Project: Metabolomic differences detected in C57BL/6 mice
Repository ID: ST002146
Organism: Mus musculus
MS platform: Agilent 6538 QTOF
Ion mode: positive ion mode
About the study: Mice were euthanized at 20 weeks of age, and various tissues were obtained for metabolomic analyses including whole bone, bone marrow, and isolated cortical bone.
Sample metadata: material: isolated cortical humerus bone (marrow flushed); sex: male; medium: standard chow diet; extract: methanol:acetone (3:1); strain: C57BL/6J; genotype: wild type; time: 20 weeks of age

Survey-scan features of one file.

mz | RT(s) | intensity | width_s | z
760.755 | 1326 | 1.5e3 | 16 | -
345.902 | 1326 | 1.3e3 | 31 | -
694.741 | 1326 | 1.3e3 | 12 | -
310.855 | 1327 | 2.1e3 | 19 | -
281.833 | 1327 | 1.7e3 | 15 | -
192.941 | 1328 | 6.3e3 | 25 | -
338.337 | 1328 | 2.2e3 | 22 | -
337.870 | 1328 | 2.1e3 | 23 | -
393.833 | 1328 | 2.0e3 | 20 | -
110.056 | 1328 | 1.2e3 | 41 | -
281.839 | 1328 | 1.2e3 | 19 | -
231.058 | 1330 | 1.3e3 | 14 | -
413.891 | 1330 | 1.3e3 | 26 | -
174.143 | 1331 | 3.8e3 | 69 | -
260.925 | 1331 | 2.4e3 | 20 | -
158.066 | 1331 | 2.3e3 | 19 | -
269.860 | 1331 | 1.7e3 | 15 | -
252.893 | 1331 | 1.6e3 | 20 | -
355.279 | 1331 | 1.3e3 | 14 | -
471.847 | 1331 | 1.3e3 | 22 | -
192.155 | 1332 | 6.1e3 | 78 | -
116.106 | 1332 | 2.1e3 | 18 | -
180.147 | 1332 | 2.0e3 | 20 | -
172.089 | 1332 | 1.7e3 | 53 | -
175.118 | 1334 | 3.0e3 | 18 | -
161.101 | 1334 | 2.9e3 | 30 | -
165.922 | 1334 | 2.4e3 | 22 | -
399.298 | 1334 | 1.6e3 | 22 | -
318.884 | 1334 | 1.6e3 | 30 | -
454.861 | 1334 | 1.6e3 | 11 | -
328.910 | 1334 | 1.4e3 | 19 | -
165.135 | 1334 | 1.4e3 | 16 | -
204.053 | 1334 | 1.1e3 | 11 | -
128.952 | 1335 | 2.1e3 | 41 | -
303.135 | 1335 | 1.6e3 | 60 | -
386.873 | 1335 | 1.5e3 | 25 | -
235.905 | 1335 | 1.5e3 | 25 | -
242.840 | 1335 | 1.3e3 | 16 | -
305.148 | 1336 | 4.7e3 | 14 | -
208.886 | 1336 | 1.6e3 | 46 | -
522.849 | 1336 | 1.3e3 | 8 | -
313.226 | 1336 | 1.3e3 | 19 | -
215.083 | 1338 | 2.3e3 | 40 | -
233.906 | 1338 | 2.1e3 | 27 | -
251.154 | 1338 | 1.5e3 | 25 | -
427.839 | 1338 | 1.4e3 | 22 | -
140.107 | 1338 | 1.3e3 | 11 | -
359.849 | 1338 | 1.2e3 | 15 | -
250.174 | 1338 | 1.1e3 | 15 | -
206.890 | 1339 | 2.6e3 | 12 | -
658.826 | 1339 | 1.4e3 | 8 | -
369.252 | 1339 | 1.4e3 | 33 | -
343.216 | 1339 | 1.4e3 | 42 | -
405.255 | 1339 | 1.2e3 | 22 | -
229.138 | 1339 | 1.1e3 | 12 | -
189.134 | 1341 | 1.8e3 | 30 | -
641.833 | 1341 | 1.6e3 | 10 | -
590.826 | 1341 | 1.4e3 | 19 | -
355.272 | 1341 | 1.3e3 | 20 | -
341.260 | 1341 | 1.3e3 | 19 | -
162.992 | 1342 | 3.6e3 | 11 | -
284.907 | 1342 | 2.1e3 | 8 | -
282.271 | 1342 | 1.7e3 | 27 | -
203.061 | 1342 | 1.4e3 | 20 | -
410.854 | 1342 | 1.3e3 | 7 | -
615.828 | 1342 | 1.1e3 | 11 | -
175.952 | 1343 | 2.5e3 | 38 | -
532.877 | 1343 | 1.7e3 | 20 | -
267.113 | 1343 | 1.3e3 | 25 | -
365.127 | 1343 | 1.1e3 | 10 | -
245.095 | 1345 | 3.1e3 | 127 | -
104.958 | 1345 | 2.9e3 | 15 | -
259.108 | 1345 | 2.7e3 | 31 | -
522.586 | 1345 | 2.6e3 | 46 | 1
153.116 | 1345 | 2.0e3 | 7 | -
464.885 | 1345 | 1.8e3 | 22 | -
726.802 | 1345 | 1.3e3 | 16 | -
792.749 | 1345 | 1.2e3 | 7 | -
550.620 | 1346 | 5.4e3 | 57 | -
311.923 | 1346 | 2.9e3 | 41 | -
332.325 | 1346 | 2.2e3 | 52 | -
453.157 | 1346 | 2.0e3 | 22 | -
494.558 | 1346 | 1.7e3 | 52 | -
149.110 | 1346 | 1.2e3 | 7 | -
385.287 | 1346 | 1.1e3 | 41 | -
191.024 | 1346 | 1.1e3 | 30 | -
472.898 | 1347 | 3.5e3 | 8 | -
146.978 | 1347 | 3.5e3 | 23 | -
295.087 | 1347 | 2.6e3 | 23 | -
522.594 | 1347 | 2.6e3 | 20 | -
709.810 | 1347 | 2.2e3 | 15 | -
106.955 | 1347 | 2.1e3 | 15 | -
631.802 | 1347 | 1.4e3 | 15 | -
320.862 | 1347 | 1.2e3 | 14 | -
699.783 | 1347 | 1.1e3 | 18 | -
324.322 | 1347 | 1.0e3 | 11 | -
198.125 | 1349 | 5.1e3 | 22 | -
437.867 | 1349 | 3.2e3 | 35 | -
369.880 | 1349 | 1.9e3 | 40 | -
252.871 | 1349 | 1.8e3 | 41 | -
326.373 | 1349 | 1.6e3 | 29 | -
185.887 | 1349 | 1.4e3 | 42 | -
769.769 | 1349 | 1.2e3 | 20 | -
616.804 | 1349 | 1.2e3 | 16 | -
454.861 | 1349 | 1.2e3 | 11 | -
113.105 | 1349 | 1.2e3 | 26 | -
507.324 | 1349 | 1.1e3 | 26 | -
198.121 | 1350 | 4.6e3 | 12 | -
368.417 | 1350 | 2.7e3 | 91 | -
213.139 | 1350 | 2.4e3 | 76 | -
641.825 | 1350 | 2.3e3 | 16 | -
320.855 | 1350 | 1.8e3 | 35 | -
353.910 | 1350 | 1.7e3 | 41 | -
298.016 | 1350 | 1.6e3 | 14 | -
342.862 | 1350 | 1.5e3 | 69 | -
199.125 | 1350 | 1.3e3 | 49 | -
404.912 | 1351 | 5.4e3 | 7 | -
600.860 | 1351 | 1.6e3 | 22 | -
804.819 | 1351 | 1.5e3 | 16 | -
396.897 | 1351 | 1.4e3 | 14 | -
301.895 | 1351 | 1.3e3 | 52 | -
658.817 | 1351 | 1.2e3 | 8 | -
228.949 | 1351 | 1.1e3 | 22 | -
642.847 | 1351 | 1.0e3 | 11 | -
505.852 | 1353 | 2.4e3 | 46 | -
394.883 | 1353 | 1.4e3 | 8 | -
298.340 | 1353 | 1.4e3 | 67 | -
190.039 | 1353 | 1.3e3 | 42 | -
708.504 | 1353 | 1.3e3 | 68 | -
668.853 | 1353 | 1.3e3 | 16 | -
362.917 | 1354 | 8.5e3 | 5 | -
551.624 | 1354 | 2.9e3 | 38 | -
709.819 | 1354 | 2.2e3 | 25 | -
333.150 | 1354 | 1.5e3 | 26 | -
171.182 | 1354 | 1.5e3 | 12 | -
1023.737 | 1354 | 1.3e3 | 34 | -
668.610 | 1354 | 1.1e3 | 23 | -
176.141 | 1356 | 3.9e3 | 34 | -
153.120 | 1356 | 2.1e3 | 22 | -
190.155 | 1356 | 1.5e3 | 53 | -
412.844 | 1356 | 1.3e3 | 25 | -
486.371 | 1356 | 1.3e3 | 19 | -
955.759 | 1356 | 1.3e3 | 37 | -
767.773 | 1356 | 1.3e3 | 40 | -
328.230 | 1356 | 1.2e3 | 11 | -
515.882 | 1357 | 3.4e3 | 108 | -
489.882 | 1357 | 2.4e3 | 57 | -
120.078 | 1357 | 2.3e3 | 20 | -
282.277 | 1357 | 1.8e3 | 16 | -
410.854 | 1357 | 1.7e3 | 8 | -
872.801 | 1357 | 1.4e3 | 30 | -
523.597 | 1357 | 1.4e3 | 16 | -
288.150 | 1357 | 1.3e3 | 34 | -
718.835 | 1357 | 1.3e3 | 11 | -
464.892 | 1357 | 1.3e3 | 14 | -
168.151 | 1357 | 1.1e3 | 20 | -
777.799 | 1358 | 2.5e3 | 63 | 1
354.886 | 1358 | 1.9e3 | 14 | -
165.139 | 1358 | 1.5e3 | 10 | -
887.771 | 1358 | 1.4e3 | 52 | -
169.168 | 1358 | 1.4e3 | 29 | -
365.133 | 1358 | 1.1e3 | 10 | -
184.108 | 1358 | 1.1e3 | 12 | -
860.739 | 1358 | 1.1e3 | 29 | -
198.125 | 1360 | 4.0e3 | 98 | -
625.854 | 1360 | 3.1e3 | 61 | -
331.204 | 1360 | 2.2e3 | 57 | -
1100.735 | 1360 | 1.3e3 | 15 | -
711.813 | 1360 | 1.2e3 | 34 | -
404.905 | 1361 | 6.7e3 | 12 | -
557.874 | 1361 | 2.7e3 | 44 | -
284.907 | 1361 | 2.6e3 | 52 | -
231.053 | 1361 | 2.3e3 | 31 | -
830.796 | 1361 | 1.2e3 | 10 | -
547.840 | 1361 | 1.1e3 | 11 | -
447.894 | 1362 | 4.5e3 | 42 | -
421.896 | 1362 | 2.3e3 | 59 | -
546.823 | 1362 | 2.1e3 | 46 | -
111.088 | 1362 | 1.9e3 | 26 | -
610.902 | 1362 | 1.4e3 | 25 | -
1048.738 | 1362 | 1.3e3 | 16 | -
793.777 | 1362 | 1.2e3 | 20 | -
588.807 | 1362 | 1.2e3 | 22 | -
1133.720 | 1362 | 1.0e3 | 26 | -
709.810 | 1364 | 2.9e3 | 12 | -
430.382 | 1364 | 1.8e3 | 41 | -
668.844 | 1364 | 1.3e3 | 14 | -
706.571 | 1364 | 1.2e3 | 12 | -
1024.728 | 1364 | 1.1e3 | 16 | -
658.817 | 1364 | 1.1e3 | 8 | -
104.104 | 1365 | 6.7e3 | 48 | -
420.875 | 1365 | 6.7e3 | 11 | -
530.855 | 1365 | 2.7e3 | 27 | -
573.840 | 1365 | 2.7e3 | 45 | -
938.768 | 1365 | 2.1e3 | 83 | -
818.770 | 1365 | 1.9e3 | 83 | -
752.785 | 1365 | 1.5e3 | 42 | -
871.802 | 1365 | 1.4e3 | 61 | -
412.851 | 1365 | 1.3e3 | 10 | -
650.852 | 1365 | 1.2e3 | 19 | -
